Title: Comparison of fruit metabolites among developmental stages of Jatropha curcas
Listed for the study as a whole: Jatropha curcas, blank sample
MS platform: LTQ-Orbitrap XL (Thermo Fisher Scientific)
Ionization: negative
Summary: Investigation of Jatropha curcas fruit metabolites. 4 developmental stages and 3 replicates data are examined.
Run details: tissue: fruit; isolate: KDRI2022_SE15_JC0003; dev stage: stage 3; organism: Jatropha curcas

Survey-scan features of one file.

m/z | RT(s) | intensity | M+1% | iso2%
552.761 | 331 | 3.0e5 | - | -
716.784 | 331 | 2.9e5 | - | -
1220.455 | 331 | 2.4e5 | 77 | -
884.706 | 331 | 2.2e5 | - | -
926.590 | 331 | 2.1e5 | - | -
971.570 | 331 | 2.0e5 | - | -
887.610 | 331 | 2.0e5 | - | -
1052.629 | 331 | 1.7e5 | - | -
719.688 | 331 | 1.6e5 | - | -
802.742 | 331 | 1.5e5 | - | -
760.170 | 331 | 1.4e5 | - | -
759.170 | 331 | 1.4e5 | - | -
970.666 | 331 | 1.3e5 | - | -
802.150 | 331 | 1.3e5 | - | -
928.092 | 331 | 1.2e5 | 71 | -
800.696 | 331 | 1.2e5 | - | -
1094.513 | 331 | 1.1e5 | - | -
801.150 | 331 | 1.1e5 | - | -
759.716 | 331 | 1.0e5 | - | -
885.658 | 331 | 9.9e4 | - | -
718.189 | 331 | 9.5e4 | - | -
1347.398 | 331 | 9.0e4 | - | -
1299.425 | 331 | 8.4e4 | - | -
128.963 | 331 | 7.2e4 | - | -
1424.365 | 331 | 7.0e4 | - | -
759.667 | 333 | 6.2e5 | 58 | 22
843.629 | 333 | 6.1e5 | 58 | 29
1138.492 | 333 | 5.8e5 | 30 | 37
426.944 | 333 | 5.6e5 | - | -
674.707 | 333 | 4.8e5 | - | -
510.905 | 333 | 4.6e5 | - | -
927.590 | 333 | 4.4e5 | 80 | 32
1222.453 | 333 | 4.0e5 | 36 | 54
842.630 | 333 | 3.8e5 | - | -
636.722 | 333 | 3.7e5 | - | -
720.683 | 333 | 3.3e5 | - | -
632.822 | 333 | 3.1e5 | - | -
1056.530 | 333 | 2.7e5 | - | -
1095.512 | 333 | 2.6e5 | 83 | -
384.839 | 333 | 2.5e5 | - | -
1306.415 | 333 | 2.3e5 | 42 | -
603.002 | 333 | 2.3e5 | - | -
1010.552 | 333 | 2.0e5 | - | -
968.667 | 333 | 1.9e5 | - | -
1390.377 | 333 | 1.7e5 | - | -
300.878 | 333 | 1.7e5 | - | -
686.964 | 333 | 1.7e5 | - | -
1179.474 | 333 | 1.6e5 | 113 | 86
844.130 | 333 | 1.5e5 | - | -
886.111 | 333 | 1.5e5 | 47 | -
886.704 | 333 | 1.5e5 | - | -
717.735 | 333 | 1.3e5 | - | -
1054.627 | 333 | 1.2e5 | - | -
1304.418 | 333 | 1.2e5 | 79 | -
717.190 | 333 | 1.2e5 | - | -
758.717 | 333 | 1.2e5 | - | -
1389.375 | 333 | 1.1e5 | - | -
1012.053 | 333 | 1.0e5 | 183 | -
634.820 | 333 | 9.7e4 | - | -
678.829 | 333 | 9.4e4 | - | -
674.756 | 333 | 8.6e4 | - | -
1054.034 | 333 | 7.7e4 | - | -
1097.013 | 333 | 7.7e4 | - | -
342.983 | 334 | 7.0e5 | - | -
340.091 | 334 | 2.1e5 | - | -
683.946 | 334 | 1.4e5 | - | -
428.942 | 334 | 9.5e4 | - | -
302.135 | 336 | 3.3e5 | - | -
394.955 | 338 | 7.2e5 | - | -
628.864 | 338 | 3.5e5 | - | -
400.112 | 338 | 1.8e5 | - | -
305.028 | 338 | 1.7e5 | - | -
517.140 | 338 | 1.6e5 | - | -
234.900 | 338 | 1.3e5 | - | -
289.033 | 338 | 1.0e5 | - | -
221.962 | 338 | 7.4e4 | - | -
590.908 | 340 | 7.1e5 | - | -
798.698 | 340 | 5.6e5 | - | -
492.931 | 340 | 5.0e5 | - | -
594.799 | 340 | 3.9e5 | - | -
332.878 | 340 | 2.4e5 | - | -
566.785 | 340 | 1.9e5 | - | -
824.818 | 340 | 1.9e5 | - | -
664.762 | 340 | 1.9e5 | - | -
548.898 | 340 | 1.5e5 | - | -
468.810 | 340 | 1.4e5 | - | -
314.905 | 340 | 1.4e5 | - | -
548.814 | 340 | 1.2e5 | - | -
596.066 | 340 | 9.7e4 | - | -
498.089 | 340 | 8.3e4 | - | -
1197.655 | 340 | 7.3e4 | - | -
333.059 | 341 | 5.5e5 | 10 | -
688.885 | 341 | 5.4e5 | - | -
673.797 | 341 | 4.5e5 | - | -
292.914 | 341 | 4.1e5 | - | -
615.117 | 341 | 4.0e5 | - | -
544.055 | 341 | 3.8e5 | - | -
741.764 | 341 | 3.1e5 | - | -
786.862 | 341 | 2.8e5 | - | -
528.830 | 341 | 2.4e5 | - | -
605.831 | 341 | 2.2e5 | - | -
771.775 | 341 | 2.1e5 | - | -
430.854 | 341 | 2.1e5 | - | -
703.808 | 341 | 1.9e5 | - | -
956.695 | 341 | 1.6e5 | - | -
556.843 | 341 | 1.5e5 | - | -
884.838 | 341 | 1.4e5 | - | -
839.740 | 341 | 1.3e5 | - | -
656.847 | 341 | 1.2e5 | - | -
338.988 | 341 | 1.2e5 | - | -
510.858 | 341 | 1.2e5 | - | -
608.835 | 341 | 9.3e4 | - | -
414.916 | 341 | 9.2e4 | - | -
770.972 | 341 | 9.1e4 | - | -
241.012 | 341 | 7.6e4 | - | -
537.062 | 343 | 6.9e5 | 10 | -
820.763 | 343 | 5.7e5 | - | -
684.830 | 343 | 5.3e5 | - | -
650.929 | 343 | 4.7e5 | - | -
202.012 | 343 | 4.5e5 | - | -
635.039 | 343 | 3.8e5 | - | -
713.094 | 343 | 2.7e5 | 21 | -
431.036 | 343 | 2.4e5 | - | -
194.951 | 343 | 1.8e5 | - | -
918.740 | 343 | 1.8e5 | - | -
748.906 | 343 | 1.8e5 | - | -
194.950 | 343 | 1.8e5 | - | -
811.071 | 343 | 1.6e5 | - | -
194.941 | 343 | 1.4e5 | - | -
733.016 | 343 | 1.4e5 | - | -
529.013 | 343 | 1.3e5 | - | -
194.953 | 343 | 1.2e5 | - | -
436.965 | 343 | 1.0e5 | - | -
588.858 | 343 | 9.8e4 | - | -
194.955 | 343 | 9.6e4 | - | -
320.933 | 343 | 9.3e4 | - | -
387.010 | 343 | 8.9e4 | - | -
292.939 | 343 | 8.2e4 | - | -
194.954 | 343 | 8.1e4 | - | -
484.986 | 343 | 7.5e4 | - | -
439.085 | 345 | 7.9e5 | 12 | -
464.937 | 345 | 4.9e5 | - | -
510.942 | 345 | 2.9e5 | - | -
519.052 | 345 | 2.4e5 | - | -
663.024 | 345 | 2.2e5 | - | -
326.989 | 345 | 2.0e5 | - | -
617.028 | 345 | 1.6e5 | - | -
562.913 | 345 | 1.5e5 | - | -
535.037 | 345 | 1.5e5 | - | -
382.005 | 345 | 1.3e5 | - | -
424.965 | 345 | 1.2e5 | - | -
390.889 | 345 | 1.2e5 | - | -
323.038 | 345 | 1.2e5 | - | -
549.052 | 345 | 1.1e5 | - | -
761.001 | 345 | 1.0e5 | - | -
104.035 | 345 | 8.3e4 | - | -
217.012 | 345 | 7.5e4 | - | -
698.846 | 345 | 7.3e4 | - | -
282.962 | 346 | 5.3e5 | - | -
380.939 | 346 | 2.6e5 | - | -
292.915 | 346 | 2.3e5 | - | -
351.070 | 346 | 1.9e5 | - | -
421.075 | 346 | 1.7e5 | - | -
398.025 | 346 | 1.2e5 | - | -
229.012 | 346 | 1.1e5 | - | -
507.979 | 346 | 1.0e5 | - | -
300.049 | 346 | 1.0e5 | - | -
312.025 | 346 | 8.8e4 | - | -
579.026 | 346 | 8.2e4 | - | -
410.002 | 346 | 7.9e4 | - | -
545.059 | 346 | 7.7e4 | - | -
414.858 | 346 | 6.9e4 | - | -
184.986 | 348 | 6.6e5 | - | -
392.060 | 348 | 2.7e5 | - | -
639.765 | 348 | 1.9e5 | - | -
425.961 | 348 | 1.8e5 | - | -
561.893 | 348 | 1.5e5 | - | -
523.937 | 348 | 1.3e5 | - | -
385.062 | 348 | 1.2e5 | - | -
1025.273 | 348 | 9.0e4 | - | -
600.869 | 348 | 9.0e4 | - | -
502.892 | 348 | 8.8e4 | - | -
406.876 | 348 | 7.7e4 | - | -
737.741 | 348 | 7.5e4 | - | -
317.054 | 348 | 7.3e4 | - | -
463.916 | 349 | 6.8e5 | - | -
363.044 | 349 | 4.2e5 | - | -
160.957 | 349 | 4.2e5 | - | -
634.945 | 349 | 3.4e5 | - | -
732.922 | 349 | 2.7e5 | - | -
304.044 | 349 | 2.4e5 | - | -
268.879 | 349 | 1.7e5 | - | -
576.848 | 349 | 1.5e5 | - | -
536.969 | 349 | 1.4e5 | - | -
478.871 | 349 | 1.4e5 | - | -
435.829 | 349 | 1.3e5 | - | -
318.023 | 349 | 1.1e5 | - | -
541.788 | 349 | 1.0e5 | - | -
258.933 | 349 | 9.6e4 | - | -
599.849 | 349 | 9.2e4 | - | -
